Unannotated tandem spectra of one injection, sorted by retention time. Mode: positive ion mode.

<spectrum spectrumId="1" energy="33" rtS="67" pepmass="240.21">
<mz_values>197.05 211.18 198.09 223.09 212.14</mz_values>
<intensity_values>100 30 14 4 4</intensity_values>
</spectrum>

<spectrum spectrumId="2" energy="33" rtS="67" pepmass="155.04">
<mz_values>136.92 137.85 107.89 108.94 106.87 135.91</mz_values>
<intensity_values>100 76 25 22 8 7</intensity_values>
</spectrum>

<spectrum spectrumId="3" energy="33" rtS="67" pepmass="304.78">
<mz_values>153.03 135.90</mz_values>
<intensity_values>100 7</intensity_values>
</spectrum>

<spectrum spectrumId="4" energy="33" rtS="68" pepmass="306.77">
<mz_values>153.10 154.06 289.18 288.17 278.90 287.28 296.97 227.03 260.24 274.10</mz_values>
<intensity_values>100 93 23 10 6 4 4 4 4 4</intensity_values>
</spectrum>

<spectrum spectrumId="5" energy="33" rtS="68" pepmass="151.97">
<mz_values>136.00 106.92 135.21</mz_values>
<intensity_values>100 33 8</intensity_values>
</spectrum>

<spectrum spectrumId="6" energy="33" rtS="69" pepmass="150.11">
<mz_values>132.96 104.00 132.00 122.97 149.92</mz_values>
<intensity_values>100 33 25 8 4</intensity_values>
</spectrum>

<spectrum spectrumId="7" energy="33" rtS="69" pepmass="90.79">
<mz_values>90.93 72.93 61.73 72.00</mz_values>
<intensity_values>100 4 4 1</intensity_values>
</spectrum>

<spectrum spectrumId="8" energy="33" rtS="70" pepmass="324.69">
<mz_values>307.16 163.19 306.23 288.96 292.06 279.17 305.30 278.33 287.72 261.56</mz_values>
<intensity_values>100 90 73 41 32 26 22 21 20 15</intensity_values>
</spectrum>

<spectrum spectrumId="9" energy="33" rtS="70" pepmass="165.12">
<mz_values>132.98 106.88 105.96 131.90 130.90 121.02 85.03 83.95 133.93 120.01</mz_values>
<intensity_values>100 44 20 16 9 8 6 6 5 4</intensity_values>
</spectrum>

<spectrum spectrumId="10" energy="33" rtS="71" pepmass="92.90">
<mz_values>92.91 74.92 83.96 60.06</mz_values>
<intensity_values>100 8 6 3</intensity_values>
</spectrum>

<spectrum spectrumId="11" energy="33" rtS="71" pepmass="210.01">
<mz_values>192.84 175.01 178.03</mz_values>
<intensity_values>100 6 4</intensity_values>
</spectrum>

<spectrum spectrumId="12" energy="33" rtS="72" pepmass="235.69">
<mz_values>217.12 218.01 179.10 188.91 189.88 219.10 158.93 176.23 206.92 202.98</mz_values>
<intensity_values>100 90 67 51 44 35 31 27 25 20</intensity_values>
</spectrum>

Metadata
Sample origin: Nicotiana tabacum
Method: LC-MS positive ion mode, Thermo LTQ
Material: leaf
Strain: White Burley
Data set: M-CMV infected Nicotiana tabacum
